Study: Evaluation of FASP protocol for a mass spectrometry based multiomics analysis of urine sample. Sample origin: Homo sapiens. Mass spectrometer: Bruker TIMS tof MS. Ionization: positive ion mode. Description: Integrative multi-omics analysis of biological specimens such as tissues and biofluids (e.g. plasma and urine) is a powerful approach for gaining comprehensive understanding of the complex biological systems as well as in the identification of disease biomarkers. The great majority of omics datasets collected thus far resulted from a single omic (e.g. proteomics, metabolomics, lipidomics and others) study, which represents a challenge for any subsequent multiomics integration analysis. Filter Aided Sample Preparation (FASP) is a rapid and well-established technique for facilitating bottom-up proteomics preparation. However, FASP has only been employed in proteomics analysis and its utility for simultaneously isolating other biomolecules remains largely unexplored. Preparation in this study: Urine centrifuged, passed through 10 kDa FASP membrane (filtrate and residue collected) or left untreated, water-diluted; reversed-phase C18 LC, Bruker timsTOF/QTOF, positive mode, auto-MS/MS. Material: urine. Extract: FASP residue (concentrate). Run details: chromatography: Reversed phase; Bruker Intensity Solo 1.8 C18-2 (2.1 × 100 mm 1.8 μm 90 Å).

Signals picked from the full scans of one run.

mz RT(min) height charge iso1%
387.171 6.73 2.6e3 - -
185.127 6.73 2.3e3 - -
210.082 6.73 2.2e3 - -
441.146 6.74 1.1e4 1 22
185.079 6.74 5.1e3 - -
346.220 6.74 3.9e3 - -
431.217 6.74 3.9e3 1 17
311.137 6.74 3.5e3 1 28
427.131 6.74 3.3e3 - -
227.137 6.74 3.2e3 - -
223.142 6.74 3.0e3 - -
301.173 6.74 2.9e3 - -
439.215 6.74 2.9e3 1 39
389.214 6.74 2.7e3 - -
383.093 6.74 2.6e3 - -
342.188 6.75 5.2e3 1 19
487.167 6.75 4.9e3 1 29
184.059 6.75 4.4e3 - -
527.969 6.75 4.0e3 3 68
231.111 6.75 4.0e3 - -
385.109 6.76 3.5e3 - -
175.147 6.76 3.5e3 - -
232.116 6.76 2.6e3 - -
245.184 6.76 2.3e3 - -
209.043 6.76 2.2e3 - -
445.141 6.76 2.2e3 - -
402.136 6.77 9.0e3 1 19
289.035 6.77 2.9e3 - -
149.058 6.77 2.6e3 - -
211.168 6.77 2.1e3 - -
146.059 6.78 7.1e3 - -
407.091 6.78 5.8e3 1 24
258.168 6.78 5.7e3 - -
259.106 6.78 5.4e3 - -
277.117 6.78 4.4e3 - -
387.198 6.78 4.1e3 1 32
109.027 6.78 3.9e3 - -
193.157 6.78 3.3e3 - -
53.038 6.78 3.2e3 - -
348.105 6.78 3.0e3 - -
595.801 6.78 2.7e3 2 86
278.140 6.79 1.0e4 1 18
244.135 6.79 8.3e3 - -
261.113 6.79 5.4e3 - -
489.301 6.79 4.6e3 2 70
243.111 6.79 4.1e3 - -
192.064 6.79 4.0e3 - -
317.147 6.79 3.7e3 1 21
392.175 6.79 3.1e3 - -
206.041 6.79 2.7e3 - -
402.230 6.80 5.3e3 1 29
306.045 6.80 5.1e3 1 23
279.167 6.80 4.3e3 - -
430.222 6.80 3.4e3 - -
294.045 6.80 3.3e3 - -
407.185 6.80 3.1e3 - -
385.204 6.80 3.0e3 - -
226.105 6.81 1.0e4 1 12
152.069 6.82 3.6e3 - -
632.223 6.82 2.2e3 2 59
285.083 6.83 4.9e3 1 24
269.111 6.83 3.7e3 - -
252.085 6.83 3.6e3 - -
315.152 6.83 2.6e3 - -
344.204 6.83 2.3e3 - -
245.091 6.84 7.3e3 - -
302.147 6.84 5.0e3 1 20
203.080 6.84 4.6e3 1 20
157.075 6.84 4.6e3 - -
346.194 6.84 3.8e3 - -
217.096 6.84 3.7e3 - -
175.085 6.84 2.9e3 - -
244.095 6.85 8.4e3 - -
221.090 6.85 4.4e3 1 13
360.188 6.85 4.2e3 1 23
195.063 6.85 3.6e3 - -
210.109 6.85 2.5e3 - -
201.111 6.85 2.5e3 - -
229.062 6.85 2.4e3 - -
401.138 6.85 2.1e3 - -
437.232 6.86 1.2e4 - -
223.142 6.86 4.6e3 - -
399.257 6.86 4.2e3 1 28
378.165 6.86 3.3e3 - -
215.174 6.86 2.9e3 - -
428.207 6.87 4.4e3 1 28
491.801 6.87 4.3e3 2 64
328.100 6.87 3.3e3 - -
303.098 6.87 2.5e3 - -
197.127 6.87 2.5e3 - -
421.164 6.88 4.5e3 - -
46.065 6.88 4.5e3 - -
324.178 6.88 4.1e3 1 25
100.075 6.88 4.0e3 - -
470.217 6.88 3.3e3 1 38
901.435 6.88 2.2e3 1 52
416.209 6.89 8.3e3 1 20
446.216 6.89 3.1e3 1 30
583.143 6.90 3.2e3 1 33
734.325 6.90 2.4e3 - -
399.182 6.91 2.7e3 - -
433.233 6.92 6.9e3 1 24
266.140 6.92 4.0e3 - -
322.129 6.92 3.3e3 1 17
249.111 6.92 3.1e3 - -
102.054 6.93 1.1e4 - -
148.078 6.93 5.5e3 - -
284.089 6.93 2.3e3 - -
655.870 6.93 2.1e3 2 82
41.039 6.94 4.1e3 - -
552.209 6.95 1.1e4 - -
232.189 6.95 6.2e3 1 20
304.209 6.95 3.2e3 1 30
793.332 6.95 2.4e3 - -
130.371 6.96 8.6e3 - -
202.085 6.96 4.9e3 - -
331.228 6.97 3.2e3 1 17
60.080 6.97 3.0e3 - -
831.280 6.97 3.2e3 1 45
480.183 6.97 2.8e3 - -
221.097 6.97 2.5e3 - -
303.071 6.98 9.8e3 - -
322.163 6.98 4.4e3 1 32
567.171 6.98 4.0e3 - -
553.212 6.98 2.3e3 - -
86.096 6.99 1.0e4 1 9
289.137 7.00 7.0e3 - -
311.119 7.00 4.6e3 1 15
279.168 7.00 4.4e3 1 26
270.072 7.00 3.8e3 1 18
482.119 7.00 3.0e3 1 23
318.178 7.00 2.3e3 - -
884.499 7.01 9.0e3 2 88
318.225 7.01 7.5e3 1 24
271.126 7.01 2.2e3 1 20
628.278 7.01 2.2e3 1 40
81.033 7.02 1.2e4 - -
65.002 7.02 5.4e3 - -
74.014 7.02 4.4e3 - -
590.002 7.02 3.7e3 3 131
317.168 7.02 3.6e3 - -
290.139 7.02 3.4e3 1 24
55.018 7.02 3.0e3 - -
389.213 7.02 2.8e3 1 33
640.281 7.03 9.0e3 1 38
807.105 7.03 6.2e3 - -
413.039 7.03 4.8e3 1 21
154.085 7.03 4.8e3 - -
225.121 7.03 3.5e3 - -
807.606 7.03 2.9e3 - -
309.178 7.03 2.9e3 - -
249.074 7.03 2.5e3 - -
399.125 7.04 1.0e4 1 18
626.265 7.04 1.0e4 1 38
180.443 7.04 8.5e3 - -
330.116 7.04 6.0e3 1 20
806.854 7.04 4.4e3 2 102
359.121 7.04 2.8e3 1 37
224.095 7.04 2.4e3 - -
578.182 7.04 2.1e3 1 33
576.124 7.05 1.2e4 1 30
416.151 7.05 1.0e4 1 19
421.107 7.05 9.8e3 1 20
162.054 7.05 8.4e3 1 13
397.067 7.05 6.3e3 1 21
226.106 7.05 4.5e3 - -
138.090 7.05 4.0e3 - -
257.126 7.05 3.6e3 - -
591.088 7.05 3.2e3 1 53
412.032 7.05 3.1e3 - -
116.070 7.06 9.8e3 1 8
275.104 7.06 6.8e3 - -
152.069 7.06 6.5e3 - -
383.079 7.06 5.0e3 1 26
381.077 7.06 4.0e3 - -
676.342 7.06 3.1e3 3 85
891.429 7.06 2.3e3 - -
560.147 7.06 2.3e3 1 53
287.158 7.06 2.2e3 - -
481.258 7.07 1.0e4 1 21
459.276 7.07 8.3e3 1 30
283.113 7.07 6.0e3 - -
328.184 7.07 5.1e3 1 23
280.119 7.07 5.0e3 - -
164.069 7.07 4.3e3 - -
251.137 7.08 7.8e3 1 26
349.136 7.08 4.0e3 1 24
70.065 7.08 3.0e3 - -
449.159 7.08 2.3e3 - -
401.138 7.08 2.3e3 - -
371.141 7.09 4.7e3 1 31
394.205 7.09 4.6e3 - -
309.139 7.09 4.5e3 1 22
362.082 7.09 3.8e3 - -
336.154 7.09 2.8e3 - -
213.110 7.10 8.4e3 1 15
320.127 7.10 5.3e3 - -
457.110 7.10 4.1e3 - -
452.154 7.10 3.2e3 - -
85.028 7.10 3.1e3 - -
277.115 7.10 2.9e3 - -
60.080 7.10 2.9e3 - -
241.087 7.10 2.7e3 - -
261.122 7.10 2.3e3 - -
330.178 7.10 2.2e3 - -
771.410 7.11 7.2e3 2 91
616.220 7.11 3.5e3 1 46
284.093 7.12 2.3e3 - -
465.190 7.13 4.8e3 - -
470.216 7.13 3.9e3 1 31
192.100 7.13 3.3e3 - -
396.165 7.13 3.1e3 - -
335.193 7.13 2.1e3 - -
460.235 7.14 7.8e3 1 28
195.063 7.14 4.8e3 - -
516.204 7.14 4.4e3 1 35
297.142 7.14 4.4e3 - -
197.126 7.14 4.4e3 - -
191.116 7.14 3.8e3 - -
233.126 7.14 3.0e3 - -
714.842 7.14 2.5e3 2 50
148.111 7.14 2.4e3 - -
219.111 7.15 1.1e4 1 14
175.121 7.15 7.5e3 1 17
301.083 7.15 5.1e3 1 20
379.208 7.15 4.2e3 1 38
514.260 7.15 4.1e3 1 28
193.084 7.15 3.6e3 - -
371.094 7.15 3.2e3 - -
663.313 7.16 4.4e3 1 37
318.178 7.16 2.6e3 - -
390.220 7.16 2.2e3 - -
952.453 7.17 3.4e3 3 162
419.198 7.17 2.5e3 - -
255.078 7.17 2.4e3 - -
637.328 7.18 4.2e3 1 46
58.995 7.18 2.5e3 - -
461.297 7.18 2.4e3 - -
270.167 7.18 2.4e3 - -
372.235 7.19 3.8e3 - -
490.281 7.19 2.8e3 - -
456.218 7.19 2.5e3 1 35
550.246 7.19 2.3e3 - -
227.162 7.20 4.5e3 - -
209.152 7.20 4.3e3 - -
810.386 7.20 2.3e3 - -
810.587 7.20 2.3e3 - -
582.235 7.20 2.1e3 - -
403.192 7.21 4.5e3 1 28
340.209 7.21 3.1e3 - -
425.174 7.21 2.8e3 1 34
149.059 7.21 2.7e3 - -
215.101 7.21 2.5e3 - -
787.615 7.21 2.5e3 2 62
114.065 7.21 2.4e3 - -
89.038 7.22 7.9e3 1 12
145.027 7.22 6.6e3 1 10
373.146 7.22 4.1e3 - -
63.022 7.22 4.1e3 - -
247.099 7.22 3.1e3 - -
61.007 7.22 2.8e3 - -
292.100 7.22 2.7e3 - -
183.064 7.22 2.6e3 - -
62.015 7.22 2.3e3 - -
525.284 7.23 8.9e3 1 26
503.302 7.23 8.4e3 1 27
274.066 7.23 6.3e3 1 23
380.178 7.23 5.8e3 1 28
306.170 7.23 3.8e3 1 22
197.116 7.23 3.5e3 - -
787.866 7.23 2.8e3 - -
117.032 7.23 2.1e3 - -
1049.483 7.23 2.1e3 3 127
260.183 7.24 9.1e3 1 13
388.229 7.24 7.2e3 1 20
261.131 7.24 5.7e3 - -
107.048 7.24 5.3e3 - -
778.329 7.24 4.5e3 3 119
369.078 7.24 3.6e3 - -
1166.989 7.24 3.6e3 2 128
137.058 7.24 2.5e3 - -
463.174 7.24 2.5e3 - -
468.146 7.25 7.6e3 - -
306.132 7.25 4.4e3 1 15
357.115 7.25 2.5e3 - -
207.100 7.26 3.2e3 - -
183.100 7.26 2.3e3 - -
218.119 7.26 2.3e3 - -
287.119 7.26 2.1e3 - -
302.139 7.27 9.9e3 1 23
285.114 7.27 3.4e3 - -
762.933 7.27 1.0e4 2 94
211.142 7.27 6.8e3 1 13
269.134 7.27 3.1e3 - -
354.224 7.27 2.1e3 - -
220.059 7.28 7.9e3 1 15
374.250 7.28 6.5e3 - -
298.162 7.28 4.2e3 1 21
462.138 7.28 2.6e3 - -
158.059 7.29 6.8e3 1 17
182.080 7.29 5.9e3 - -
251.183 7.29 3.1e3 - -
427.120 7.29 2.3e3 - -
129.065 7.30 8.4e3 - -
147.075 7.30 6.8e3 - -
79.054 7.30 6.5e3 - -
259.105 7.30 3.6e3 - -
204.062 7.30 3.4e3 - -
195.111 7.30 3.0e3 - -
241.096 7.30 3.0e3 - -
175.085 7.30 3.0e3 - -
258.122 7.30 2.7e3 - -
504.261 7.31 3.5e3 1 28
466.221 7.32 1.2e4 1 27
149.022 7.32 2.6e3 - -
385.157 7.32 2.4e3 - -
583.191 7.32 2.3e3 1 35
369.114 7.33 3.0e3 - -
236.090 7.33 2.5e3 - -
283.124 7.34 8.0e3 1 20
366.151 7.34 4.9e3 1 24
244.116 7.34 4.8e3 - -
348.235 7.34 2.7e3 1 24
203.126 7.34 2.5e3 - -
170.043 7.35 6.3e3 - -
431.094 7.35 5.8e3 1 28
157.084 7.35 3.0e3 - -
496.177 7.36 1.1e4 1 27
350.084 7.36 6.0e3 1 18
393.137 7.36 4.9e3 1 33
452.145 7.36 3.3e3 - -
395.152 7.36 3.0e3 - -
362.168 7.37 1.0e4 1 38
360.210 7.37 6.5e3 1 23
569.309 7.37 5.7e3 1 36
547.328 7.37 4.2e3 1 29
227.137 7.37 3.5e3 - -
229.117 7.37 2.5e3 - -
441.135 7.38 4.0e3 1 21
149.095 7.38 3.0e3 - -
167.105 7.38 2.8e3 - -
353.204 7.39 4.2e3 1 20
239.087 7.39 3.9e3 - -
405.170 7.39 3.3e3 1 24
265.979 7.39 2.7e3 - -
252.157 7.39 2.2e3 - -
209.127 7.40 5.4e3 - -
338.193 7.40 4.6e3 1 20
181.132 7.40 3.0e3 - -
267.977 7.40 2.6e3 - -
878.475 7.41 1.2e4 2 95
327.156 7.41 1.0e4 - -
585.986 7.41 4.2e3 3 74
295.130 7.41 3.4e3 - -
345.167 7.41 2.8e3 - -
539.208 7.41 2.5e3 1 43
336.189 7.41 2.1e3 - -
423.194 7.42 7.6e3 1 22
561.189 7.42 4.0e3 - -
228.121 7.42 4.0e3 - -
84.044 7.42 3.6e3 - -
352.209 7.43 4.2e3 - -
196.059 7.43 4.0e3 - -
453.182 7.43 2.7e3 - -
277.152 7.43 2.6e3 - -
445.176 7.43 2.2e3 - -
255.131 7.44 3.8e3 - -
323.121 7.44 3.0e3 - -
216.157 7.44 3.0e3 - -
416.261 7.44 2.8e3 - -
256.188 7.44 2.7e3 - -
333.115 7.44 2.6e3 - -
238.178 7.44 2.6e3 - -
662.877 7.44 2.6e3 2 58
529.261 7.44 2.4e3 1 50
237.121 7.44 2.2e3 - -
179.069 7.44 2.2e3 - -
281.111 7.45 7.8e3 1 16
301.119 7.45 6.3e3 1 22
523.213 7.45 3.8e3 1 39
195.063 7.45 3.7e3 - -
89.038 7.45 3.2e3 - -
121.027 7.45 2.8e3 - -
482.162 7.45 2.7e3 - -
65.038 7.45 2.4e3 - -
74.015 7.45 2.2e3 - -
70.065 7.46 5.4e3 - -
396.166 7.46 4.0e3 - -
371.094 7.46 3.3e3 1 27
806.450 7.46 2.4e3 2 91
360.235 7.46 2.2e3 - -
316.152 7.47 2.8e3 - -
338.084 7.47 2.4e3 - -
360.066 7.48 8.6e3 - -
162.053 7.48 7.8e3 1 18
361.137 7.48 7.1e3 - -
91.053 7.48 4.5e3 - -
369.115 7.48 4.1e3 - -
243.168 7.48 2.4e3 - -
221.173 7.48 2.2e3 - -
